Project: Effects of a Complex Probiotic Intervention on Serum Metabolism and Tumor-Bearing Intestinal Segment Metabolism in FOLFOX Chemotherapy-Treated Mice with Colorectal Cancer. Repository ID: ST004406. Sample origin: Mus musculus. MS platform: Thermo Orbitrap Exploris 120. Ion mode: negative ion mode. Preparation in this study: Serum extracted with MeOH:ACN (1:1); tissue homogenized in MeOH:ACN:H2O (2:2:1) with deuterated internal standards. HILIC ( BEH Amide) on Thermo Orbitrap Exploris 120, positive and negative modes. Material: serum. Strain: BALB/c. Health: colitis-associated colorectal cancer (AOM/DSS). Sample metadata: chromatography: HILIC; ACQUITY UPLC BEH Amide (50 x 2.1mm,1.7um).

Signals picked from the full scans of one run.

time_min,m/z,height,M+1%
0.10,241.071,2.7e4,-
0.11,378.152,2.4e4,-
0.13,436.939,2.0e4,-
0.14,146.965,1.7e6,-
0.14,169.086,2.1e4,-
0.14,364.842,2.0e4,-
0.14,354.880,2.0e4,-
0.15,94.983,6.0e4,-
0.15,821.678,2.3e4,-
0.17,736.699,2.2e4,-
0.19,248.972,2.1e5,-
0.23,293.015,1.6e6,-
0.23,291.035,1.4e6,-
0.23,229.017,7.0e5,-
0.24,495.311,1.5e6,-
0.25,261.006,1.2e6,-
0.25,233.983,8.8e5,-
0.25,309.978,8.1e5,-
0.33,337.234,1.6e6,-
0.33,73.029,9.1e5,-
0.35,1114.835,1.2e6,-
0.37,653.453,1.5e6,-
0.37,182.045,1.2e6,-
0.37,317.248,1.1e6,-
0.38,284.245,1.4e6,-
0.38,551.502,1.4e6,-
0.38,606.456,1.1e6,-
0.39,428.272,1.2e6,-
0.42,775.544,1.5e6,-
0.42,294.214,1.4e6,-
0.42,748.518,1.4e6,-
0.42,98.170,1.3e6,-
0.42,881.514,1.3e6,-
0.42,99.008,8.4e5,-
0.42,907.531,6.6e5,-
0.43,263.164,1.5e6,-
0.43,116.928,1.4e6,-
0.43,501.393,1.3e6,39
0.43,503.408,1.2e6,37
0.43,211.133,1.2e6,-
0.43,477.393,1.0e6,-
0.43,899.526,9.0e5,-
0.43,101.060,7.4e5,-
0.43,499.376,6.1e5,-
0.43,915.557,5.8e5,50
0.43,253.179,5.8e5,-
0.43,255.984,4.0e5,-
0.43,365.267,3.8e5,-
0.43,311.167,3.4e5,-
0.44,555.440,1.5e6,43
0.44,267.159,9.2e5,-
0.44,146.965,8.8e5,-
0.44,505.424,8.4e5,-
0.44,475.378,7.5e5,-
0.44,449.362,5.2e5,-
0.44,793.540,4.9e5,-
0.44,159.064,3.7e5,-
0.45,188.951,1.4e6,-
0.45,847.579,1.2e6,-
0.45,447.346,1.1e6,-
0.45,155.001,1.0e6,-
0.45,818.550,7.5e5,-
0.45,155.107,6.8e5,-
0.45,164.035,6.5e5,-
0.45,445.331,6.3e5,-
0.45,190.948,6.3e5,-
0.45,865.639,5.5e5,-
0.45,769.543,4.8e5,-
0.45,792.530,4.2e5,-
0.46,443.173,1.2e6,-
0.46,297.133,1.0e6,-
0.46,846.576,7.0e5,-
0.46,451.378,2.9e5,-
0.47,725.554,1.7e6,-
0.47,215.164,1.7e6,-
0.47,987.639,1.4e6,57
0.47,160.842,1.3e6,-
0.47,184.822,1.3e6,-
0.47,198.798,1.1e6,-
0.47,959.608,1.1e6,69
0.47,174.055,9.1e5,-
0.47,711.538,8.9e5,44
0.47,178.843,8.0e5,-
0.47,781.483,7.8e5,-
0.47,529.424,7.3e5,44
0.47,783.478,7.3e5,-
0.47,162.840,6.6e5,-
0.47,233.931,6.3e5,-
0.47,284.053,6.0e5,-
0.47,158.844,5.9e5,-
0.47,242.048,5.9e5,-
0.47,1011.639,5.7e5,76
0.47,695.508,5.6e5,-
0.47,153.019,5.6e5,-
0.47,224.032,5.5e5,-
0.47,303.957,5.5e5,-
0.47,983.608,4.2e5,68
0.47,141.091,3.9e5,-
0.47,870.677,3.7e5,-
0.47,377.209,1.9e5,-
